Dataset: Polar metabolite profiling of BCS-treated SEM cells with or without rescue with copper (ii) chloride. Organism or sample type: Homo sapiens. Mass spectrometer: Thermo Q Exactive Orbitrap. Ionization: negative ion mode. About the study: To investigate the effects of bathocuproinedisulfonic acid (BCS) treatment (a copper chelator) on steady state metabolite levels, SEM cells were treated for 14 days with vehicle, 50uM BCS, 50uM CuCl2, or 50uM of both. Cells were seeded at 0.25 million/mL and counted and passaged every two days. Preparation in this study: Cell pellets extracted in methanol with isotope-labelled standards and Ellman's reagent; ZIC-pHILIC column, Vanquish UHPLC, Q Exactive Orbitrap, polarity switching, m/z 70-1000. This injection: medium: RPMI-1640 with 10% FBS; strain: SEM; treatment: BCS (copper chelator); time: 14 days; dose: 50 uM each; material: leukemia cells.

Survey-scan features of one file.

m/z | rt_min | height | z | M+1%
273.062 | 7.97 | 2.6e6 | 1 | 13
335.043 | 8.00 | 5.3e7 | 1 | 12
334.047 | 8.00 | 1.4e7 | - | -
327.057 | 8.04 | 5.8e6 | - | -
337.059 | 8.05 | 5.5e7 | 1 | 11
336.062 | 8.05 | 1.5e7 | - | -
328.014 | 8.07 | 2.8e6 | 1 | 14
163.025 | 8.07 | 1.5e8 | 1 | 5
339.074 | 8.07 | 4.6e7 | 1 | 11
103.004 | 8.07 | 3.1e7 | 1 | 3
338.078 | 8.09 | 1.2e7 | - | -
329.073 | 8.09 | 7.5e6 | 1 | 16
96.970 | 8.10 | 8.4e6 | - | -
147.030 | 8.10 | 3.0e6 | - | -
351.055 | 8.10 | 2.4e6 | - | -
331.088 | 8.12 | 5.0e6 | 1 | 12
165.040 | 8.12 | 5.4e8 | 1 | 6
75.009 | 8.15 | 8.1e6 | - | -
310.067 | 8.15 | 7.7e6 | - | -
135.030 | 8.17 | 5.5e8 | 1 | 0
136.033 | 8.17 | 2.4e7 | 1 | 2
245.043 | 8.17 | 7.4e6 | 1 | 4
117.019 | 8.17 | 2.7e6 | - | -
271.067 | 8.20 | 4.8e6 | - | -
309.064 | 8.22 | 7.1e7 | - | -
308.067 | 8.22 | 1.8e7 | - | -
279.053 | 8.22 | 1.3e8 | 1 | 9
278.057 | 8.22 | 3.4e7 | - | -
98.967 | 8.22 | 4.2e6 | - | -
129.019 | 8.22 | 2.6e6 | - | -
307.048 | 8.25 | 2.9e7 | - | -
96.970 | 8.25 | 1.2e7 | - | -
306.052 | 8.25 | 7.2e6 | - | -
380.986 | 8.25 | 2.2e6 | 1 | 12
197.987 | 8.27 | 1.6e7 | 1 | 10
316.991 | 8.27 | 3.5e6 | 1 | 11
320.998 | 8.29 | 9.2e6 | 1 | 7
308.052 | 8.29 | 2.8e6 | - | -
190.036 | 8.29 | 2.4e7 | 1 | 6
145.014 | 8.29 | 7.2e6 | 1 | 5
101.024 | 8.29 | 5.4e6 | - | -
293.051 | 8.29 | 5.1e6 | 1 | 13
133.014 | 8.29 | 4.4e6 | - | -
269.014 | 8.29 | 2.2e6 | 1 | 3
239.004 | 8.29 | 2.1e6 | - | -
88.004 | 8.29 | 2.1e6 | - | -
279.072 | 8.29 | 2.1e6 | 1 | 9
88.040 | 8.29 | 2.1e6 | - | -
214.997 | 8.29 | 2.1e6 | - | -
129.019 | 8.32 | 3.1e7 | 1 | 5
191.020 | 8.32 | 2.5e7 | 1 | 7
85.029 | 8.32 | 2.3e6 | - | -
335.043 | 8.34 | 1.7e7 | - | -
365.054 | 8.34 | 6.1e6 | 1 | 12
334.046 | 8.34 | 4.3e6 | - | -
383.047 | 8.34 | 3.8e6 | 1 | 15
363.038 | 8.34 | 7.7e6 | 1 | 11
391.033 | 8.34 | 3.4e6 | 1 | 13
115.004 | 8.47 | 2.4e6 | 1 | 4
139.985 | 8.47 | 2.3e6 | - | -
161.009 | 8.49 | 2.9e6 | - | -
87.009 | 8.49 | 2.3e6 | - | -
231.051 | 8.49 | 2.3e6 | 1 | 9
75.009 | 8.54 | 6.8e6 | - | -
237.062 | 8.56 | 2.2e6 | 1 | 10
94.981 | 8.57 | 8.0e6 | - | -
195.051 | 8.64 | 6.9e6 | 1 | 8
231.062 | 8.67 | 2.3e6 | 1 | 9
165.040 | 8.69 | 7.5e8 | 1 | 6
339.074 | 8.69 | 1.9e8 | 1 | 12
338.078 | 8.69 | 4.6e7 | - | -
129.019 | 8.69 | 6.4e6 | 1 | 6
353.070 | 8.69 | 5.6e6 | 1 | 14
373.045 | 8.69 | 3.0e6 | 1 | 17
331.089 | 8.72 | 1.1e7 | 1 | 11
75.009 | 8.72 | 8.2e6 | - | -
135.030 | 8.72 | 3.3e6 | - | -
165.034 | 8.74 | 4.3e6 | - | -
130.051 | 8.74 | 3.2e6 | - | -
171.006 | 8.84 | 4.1e6 | 1 | 4
318.096 | 8.84 | 2.6e6 | 1 | 9
168.012 | 8.86 | 4.2e6 | - | -
245.030 | 8.86 | 2.8e6 | - | -
365.054 | 8.91 | 3.0e6 | 1 | 12
135.030 | 8.91 | 3.0e6 | 1 | 5
94.981 | 8.94 | 8.8e6 | - | -
259.046 | 8.94 | 6.8e6 | 1 | 11
101.024 | 8.94 | 2.4e6 | - | -
124.007 | 9.01 | 2.9e7 | 1 | 2
163.025 | 9.11 | 7.3e6 | 1 | 6
346.056 | 9.14 | 2.4e6 | 1 | 13
145.062 | 9.16 | 3.3e7 | 1 | 6
127.051 | 9.16 | 2.3e6 | 1 | 5
323.062 | 9.20 | 4.7e6 | 1 | 12
261.073 | 9.28 | 2.6e6 | 1 | 10
131.046 | 9.31 | 6.6e6 | 1 | 4
129.019 | 9.36 | 2.9e6 | - | -
161.046 | 9.38 | 2.1e6 | 1 | 7
188.057 | 9.43 | 2.8e6 | 1 | 9
182.010 | 9.51 | 3.7e6 | 1 | 9
229.977 | 9.51 | 3.2e6 | 1 | 7
315.082 | 9.56 | 3.8e6 | 1 | 13
331.072 | 9.56 | 3.3e6 | 1 | 10
146.046 | 9.58 | 1.6e8 | 1 | 5
128.035 | 9.58 | 2.0e7 | 1 | 6
152.060 | 9.58 | 4.9e6 | - | -
214.049 | 9.61 | 6.2e6 | 1 | 5
160.025 | 9.68 | 3.0e6 | 1 | 7
91.022 | 9.68 | 2.1e6 | - | -
96.970 | 9.73 | 5.9e6 | - | -
174.041 | 9.76 | 9.9e6 | 1 | 7
182.059 | 9.76 | 7.0e6 | 1 | 6
244.059 | 9.76 | 5.4e6 | 1 | 7
137.041 | 9.81 | 3.1e6 | - | -
75.009 | 9.88 | 7.3e6 | - | -
277.943 | 9.90 | 7.7e6 | - | -
506.058 | 9.93 | 7.1e6 | 1 | 17
304.061 | 9.95 | 2.5e7 | 1 | 11
503.054 | 9.95 | 5.9e7 | 1 | 21
171.006 | 9.95 | 4.0e7 | 1 | 4
153.997 | 9.95 | 3.2e7 | 1 | 6
197.987 | 9.95 | 1.7e7 | 1 | 8
675.073 | 9.95 | 3.0e6 | 1 | 24
307.065 | 9.95 | 2.4e6 | 1 | 9
363.034 | 9.97 | 6.5e6 | 1 | 11
343.020 | 9.98 | 2.3e6 | 1 | 10
381.045 | 10.00 | 3.7e6 | 1 | 12
87.009 | 10.03 | 8.1e6 | 1 | 4
111.009 | 10.05 | 3.5e6 | - | -
409.043 | 10.08 | 1.4e7 | 1 | 14
427.054 | 10.08 | 1.1e7 | 1 | 15
401.058 | 10.08 | 9.1e6 | - | -
419.068 | 10.08 | 6.2e6 | 1 | 14
391.033 | 10.08 | 5.7e6 | 1 | 14
383.047 | 10.08 | 5.5e6 | 1 | 15
408.047 | 10.08 | 3.5e6 | - | -
426.057 | 10.08 | 2.8e6 | - | -
87.009 | 10.10 | 9.2e6 | - | -
191.020 | 10.13 | 3.9e7 | 1 | 7
129.019 | 10.13 | 2.8e7 | 1 | 6
209.030 | 10.13 | 1.4e7 | 1 | 8
111.009 | 10.13 | 4.0e6 | 1 | 6
99.009 | 10.13 | 2.5e6 | 1 | 4
85.029 | 10.13 | 2.1e6 | 1 | 5
147.030 | 10.15 | 5.3e7 | 1 | 0
117.019 | 10.17 | 1.6e7 | 1 | 5
148.033 | 10.17 | 3.1e6 | 1 | 17
365.054 | 10.17 | 2.9e6 | 1 | 12
94.981 | 10.20 | 9.3e6 | - | -
426.022 | 10.20 | 4.1e6 | 1 | 12
606.075 | 10.22 | 2.4e6 | 1 | 20
245.971 | 10.39 | 2.0e7 | 1 | 7
145.014 | 10.40 | 3.8e6 | 1 | 5
75.009 | 10.43 | 6.5e6 | - | -
103.004 | 10.58 | 2.4e6 | - | -
128.035 | 10.63 | 3.5e6 | 1 | 5
365.054 | 10.67 | 5.7e6 | 1 | 11
179.056 | 10.68 | 3.7e7 | 1 | 7
105.019 | 10.68 | 1.3e7 | 1 | 3
363.002 | 10.68 | 2.5e6 | 1 | 11
161.046 | 10.68 | 2.5e6 | 1 | 7
94.981 | 10.70 | 9.0e6 | - | -
321.064 | 10.72 | 2.8e6 | 1 | 10
163.025 | 10.73 | 4.7e6 | 1 | 6
319.012 | 10.73 | 3.0e6 | 1 | 11
133.014 | 10.75 | 5.9e7 | 1 | 5
115.004 | 10.75 | 4.2e6 | 1 | 4
229.035 | 10.90 | 2.7e6 | 1 | 9
247.046 | 10.93 | 2.6e6 | 1 | 10
75.009 | 10.95 | 5.7e6 | - | -
94.981 | 10.98 | 8.1e6 | - | -
393.012 | 10.98 | 2.7e6 | 1 | 13
135.030 | 11.03 | 8.6e7 | 1 | 5
423.023 | 11.03 | 4.3e7 | 1 | 14
207.015 | 11.03 | 2.2e7 | 1 | 7
422.027 | 11.03 | 1.0e7 | - | -
94.981 | 11.05 | 7.8e6 | - | -
261.948 | 11.08 | 5.7e6 | 1 | 7
527.957 | 11.15 | 5.7e6 | 1 | 27
505.988 | 11.17 | 1.9e7 | 1 | 11
263.475 | 11.18 | 3.8e6 | 2 | 23
175.036 | 11.30 | 3.6e7 | 1 | 6
132.030 | 11.30 | 3.5e7 | 1 | 4
118.999 | 11.51 | 1.4e7 | 1 | 4
149.009 | 11.51 | 6.5e6 | 1 | 4
245.030 | 11.53 | 4.0e6 | 1 | 10
88.988 | 11.68 | 2.4e6 | - | -
75.009 | 11.81 | 4.6e6 | - | -
88.988 | 11.84 | 6.7e7 | 1 | 2
210.972 | 11.84 | 5.9e6 | 1 | 1
298.917 | 11.86 | 4.2e6 | 1 | 8
220.940 | 11.86 | 7.4e6 | 1 | 3
148.955 | 11.86 | 2.4e6 | - | -
288.950 | 11.91 | 6.7e6 | - | -
88.988 | 11.96 | 3.5e7 | - | -
96.960 | 12.04 | 2.2e6 | - | -
191.020 | 12.19 | 7.1e6 | 1 | 7
94.981 | 12.19 | 6.7e6 | - | -
207.015 | 12.29 | 2.3e6 | 1 | 6
123.999 | 12.29 | 2.1e6 | - | -
338.989 | 12.37 | 2.4e6 | 1 | 9
75.009 | 12.42 | 4.5e6 | - | -
106.996 | 12.42 | 2.2e6 | - | -
197.987 | 12.44 | 1.6e8 | 1 | 8
153.997 | 12.44 | 3.7e7 | 1 | 7
123.999 | 12.47 | 6.0e6 | 1 | 6
304.079 | 12.62 | 5.5e6 | 1 | 10
94.981 | 12.70 | 6.7e6 | - | -
75.009 | 12.95 | 4.0e6 | - | -
252.981 | 12.95 | 2.6e6 | 1 | 11
94.981 | 13.00 | 6.1e6 | - | -
521.983 | 13.13 | 2.1e6 | 1 | 12
94.981 | 13.18 | 6.3e6 | - | -
75.009 | 13.28 | 3.8e6 | - | -
94.981 | 13.87 | 6.2e6 | - | -
75.009 | 13.90 | 3.5e6 | - | -
320.063 | 13.91 | 2.7e6 | 1 | 12
94.981 | 14.25 | 6.2e6 | - | -
75.009 | 14.28 | 3.3e6 | - | -
194.906 | 14.40 | 3.3e6 | - | -
75.009 | 14.40 | 3.2e6 | - | -
173.104 | 14.53 | 4.8e6 | 1 | 6
94.981 | 14.58 | 6.1e6 | - | -
183.113 | 14.58 | 2.3e6 | - | -
75.009 | 14.60 | 3.2e6 | - | -
94.981 | 15.09 | 5.9e6 | - | -
94.981 | 15.27 | 5.8e6 | - | -
410.960 | 15.49 | 3.4e6 | 1 | 16
75.009 | 15.55 | 2.8e6 | - | -
94.981 | 15.57 | 6.0e6 | - | -
172.958 | 15.67 | 2.9e6 | - | -
94.981 | 16.11 | 5.8e6 | - | -
75.009 | 16.24 | 2.4e6 | - | -
172.958 | 16.62 | 2.7e6 | - | -
94.981 | 17.28 | 5.5e6 | - | -
94.981 | 18.21 | 5.0e6 | - | -
100.985 | 18.31 | 9.3e6 | - | -
94.981 | 18.38 | 6.0e6 | - | -
94.980 | 18.48 | 6.3e6 | - | -
140.978 | 18.50 | 1.9e7 | 1 | 2
246.942 | 18.50 | 2.2e6 | - | -
162.960 | 18.53 | 1.2e8 | 1 | 1
228.932 | 18.53 | 1.1e8 | 1 | 2
294.904 | 18.53 | 5.2e7 | 1 | 3
440.861 | 18.53 | 2.8e7 | 1 | 5
347.886 | 18.53 | 2.3e7 | 1 | 4
718.764 | 18.53 | 5.9e6 | - | -
96.988 | 18.53 | 3.4e6 | - | -
632.795 | 18.53 | 3.4e6 | - | -
401.871 | 18.55 | 3.4e6 | 1 | 38
188.939 | 18.55 | 4.0e7 | - | -
122.967 | 18.55 | 3.6e7 | 1 | 1
100.985 | 18.55 | 2.0e7 | - | -
206.950 | 18.55 | 2.0e7 | - | -
312.914 | 18.55 | 1.7e7 | - | -
824.729 | 18.55 | 1.0e7 | 1 | 12
930.694 | 18.55 | 4.4e6 | - | -
144.975 | 18.55 | 3.5e6 | - | -
738.760 | 18.55 | 3.2e6 | 1 | 13
334.896 | 18.57 | 6.5e7 | 1 | 4
506.832 | 18.57 | 1.7e7 | - | -
665.780 | 18.57 | 3.8e6 | - | -
685.779 | 18.57 | 3.2e6 | - | -
314.900 | 18.57 | 2.5e6 | - | -
270.942 | 18.57 | 2.4e6 | 1 | 7
400.868 | 18.58 | 7.0e7 | - | -
268.924 | 18.58 | 2.8e7 | - | -
367.882 | 18.58 | 2.0e7 | - | -
612.799 | 18.58 | 1.7e7 | - | -
184.968 | 18.58 | 1.5e7 | - | -
166.957 | 18.58 | 1.0e7 | 1 | 3
546.824 | 18.58 | 9.5e6 | - | -
559.816 | 18.58 | 4.0e6 | 1 | 10
202.953 | 18.58 | 2.9e6 | - | -
272.921 | 18.58 | 2.8e6 | - | -
204.971 | 18.58 | 2.6e6 | - | -
771.748 | 18.60 | 2.7e6 | 1 | 14
94.981 | 18.75 | 5.8e6 | - | -
204.913 | 19.02 | 2.5e6 | 1 | 2
220.887 | 19.18 | 4.1e6 | 1 | 2
72.970 | 19.18 | 3.0e6 | - | -
116.960 | 19.28 | 1.2e7 | 1 | 1
236.861 | 19.28 | 6.7e6 | - | -
95.986 | 19.28 | 2.1e6 | - | -
160.949 | 19.30 | 4.4e6 | 1 | 3
